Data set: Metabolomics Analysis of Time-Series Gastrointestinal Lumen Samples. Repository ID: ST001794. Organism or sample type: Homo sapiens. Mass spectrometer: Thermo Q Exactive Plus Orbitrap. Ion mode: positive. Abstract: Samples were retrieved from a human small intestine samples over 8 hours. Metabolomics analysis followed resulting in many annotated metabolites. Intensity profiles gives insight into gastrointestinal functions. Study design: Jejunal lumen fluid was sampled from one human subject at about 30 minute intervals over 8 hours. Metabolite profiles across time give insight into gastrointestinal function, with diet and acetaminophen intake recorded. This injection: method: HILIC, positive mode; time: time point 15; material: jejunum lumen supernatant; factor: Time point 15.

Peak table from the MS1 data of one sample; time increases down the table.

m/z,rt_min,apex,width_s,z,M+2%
326.183,8.91,4.9e5,4,1,-
335.096,8.91,4.8e5,3,1,-
219.098,8.92,2.3e6,3,1,-
241.080,8.92,9.0e5,3,-,-
195.123,8.92,2.4e5,101,-,-
102.128,8.93,1.8e6,4,-,-
288.204,8.93,1.6e6,5,1,-
214.102,8.93,1.0e6,23,-,-
214.146,8.93,6.2e5,5,-,-
382.126,8.93,3.1e5,8,-,-
368.155,8.93,2.5e5,3,-,-
72.081,8.93,1.6e6,8,-,-
221.114,8.93,1.3e6,3,1,-
243.096,8.93,3.4e5,3,-,-
549.253,8.93,2.8e5,3,-,-
176.104,8.94,2.5e6,3,1,-
198.086,8.94,1.0e6,3,-,-
159.077,8.94,1.0e6,3,-,-
229.130,8.94,8.6e5,6,1,-
641.400,8.94,2.9e5,3,1,-
393.101,8.94,2.5e5,3,-,-
199.069,8.95,1.2e6,3,-,-
75.100,8.95,1.1e6,4,-,-
118.087,8.96,2.1e6,7,-,-
116.107,8.96,1.1e6,10,-,-
555.242,8.96,3.2e5,3,-,-
229.080,8.96,2.5e5,3,-,-
139.123,8.97,2.0e6,15,-,-
102.128,8.97,1.8e6,3,-,-
397.171,8.97,3.0e5,2,-,-
118.065,8.99,2.4e6,8,-,-
204.099,8.99,2.3e6,3,1,-
226.080,8.99,1.8e6,3,1,-
264.120,8.99,3.5e5,3,-,-
416.288,8.99,3.4e5,4,-,-
454.242,8.99,2.6e5,4,1,-
626.210,9.00,3.7e5,3,1,-
555.290,9.01,5.3e5,3,1,-
214.030,9.01,5.2e5,2,-,-
319.162,9.01,2.7e5,3,-,-
354.215,9.01,2.6e5,4,-,-
77.039,9.03,1.5e6,21,1,-
83.061,9.03,6.9e5,2,-,-
214.149,9.03,6.4e5,5,1,-
360.151,9.04,1.6e6,3,1,-
388.183,9.04,1.1e6,7,1,-
214.102,9.04,9.8e5,28,1,-
88.076,9.04,2.5e6,3,-,-
293.085,9.04,5.9e5,3,1,-
349.112,9.04,4.9e5,4,1,-
367.160,9.04,2.9e5,3,-,-
394.171,9.05,1.5e6,4,1,-
372.189,9.05,9.1e5,4,1,-
345.226,9.06,6.2e5,4,1,-
139.123,9.07,1.9e6,3,-,-
650.856,9.07,2.6e5,2,2,-
288.204,9.08,2.4e6,4,1,-
118.065,9.08,2.3e6,5,-,-
237.091,9.08,6.7e5,3,1,-
205.083,9.08,5.4e5,3,-,-
326.183,9.08,3.4e5,4,-,-
455.226,9.08,2.5e5,3,1,-
541.175,9.08,5.4e5,3,1,-
237.035,9.08,4.3e5,18,-,-
607.322,9.09,5.9e5,3,2,-
214.034,9.10,6.2e5,7,-,-
239.140,9.10,2.4e5,7,-,-
509.149,9.11,9.0e5,3,1,-
442.278,9.11,6.1e5,2,1,-
88.076,9.12,2.5e6,6,-,-
297.118,9.12,1.6e6,3,1,-
275.136,9.12,1.3e6,3,1,-
586.358,9.12,8.9e5,3,1,-
293.682,9.12,8.8e5,3,2,-
581.306,9.12,5.5e5,4,1,-
88.112,9.12,5.3e5,3,-,-
102.128,9.12,1.9e6,6,-,-
139.123,9.12,1.9e6,6,-,-
569.324,9.12,9.2e5,3,2,-
90.092,9.12,7.2e5,32,-,-
356.194,9.12,5.5e5,4,1,-
214.036,9.13,3.9e5,2,-,-
133.061,9.13,2.4e5,3,-,-
118.065,9.14,2.2e6,4,-,-
72.081,9.14,1.8e6,3,-,-
223.075,9.15,9.8e5,3,1,-
497.198,9.15,5.3e5,3,1,-
249.109,9.15,4.4e5,3,-,-
245.058,9.15,3.6e5,3,-,-
475.216,9.15,3.5e5,3,-,-
256.091,9.15,2.9e5,3,-,-
357.139,9.15,2.5e5,3,-,-
234.110,9.15,2.4e5,3,-,-
806.367,9.15,2.3e5,3,1,-
177.088,9.16,1.6e6,3,1,-
75.100,9.16,1.2e6,3,-,-
300.118,9.16,2.4e5,3,-,-
88.076,9.16,2.4e6,7,-,-
367.122,9.16,5.8e5,4,1,-
214.031,9.16,5.0e5,5,-,-
